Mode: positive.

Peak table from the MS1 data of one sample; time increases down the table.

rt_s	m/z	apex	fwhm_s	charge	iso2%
455	850.552	4.8e3	5	1	22
455	365.157	3.9e3	3	-	-
455	221.154	1.7e4	3	1	-
455	305.562	1.4e4	2	-	-
455	259.170	1.1e4	3	1	-
455	669.416	1.1e4	43	1	9
455	235.169	1.0e4	3	-	-
455	359.166	9.4e3	3	-	-
455	812.605	6.0e3	15	-	-
455	207.136	5.9e3	3	-	-
455	802.530	5.7e3	5	-	-
455	687.384	5.1e3	3	-	-
455	772.609	4.6e3	12	-	-
455	774.606	3.4e3	14	-	-
455	417.198	3.3e3	4	-	-
455	769.581	3.2e3	3	-	-
455	236.073	3.1e3	19	-	-
456	288.239	1.6e4	4	1	-
456	592.468	5.6e3	38	-	-
456	747.601	5.5e3	10	-	-
456	733.554	5.2e3	25	1	-
456	713.448	3.3e3	2	-	-
456	480.344	3.5e3	3	-	-
456	358.276	3.1e3	6	-	-
457	225.911	3.8e3	11	-	-
457	627.533	7.1e3	73	-	-
457	360.257	3.2e3	3	-	-
457	425.287	1.3e4	3	1	-
457	506.492	4.4e3	34	-	-
457	383.276	4.3e3	7	-	-
457	547.487	3.2e3	3	-	-
458	445.332	3.2e3	8	-	-
458	706.581	3.1e3	2	-	-
459	174.127	4.1e3	3	-	-
459	369.208	4.6e3	3	-	-
459	280.095	4.1e3	7	-	-
459	460.271	3.3e3	5	-	-
460	546.484	1.1e4	9	1	-
460	280.098	3.6e3	4	-	-
460	375.225	6.2e3	3	-	-
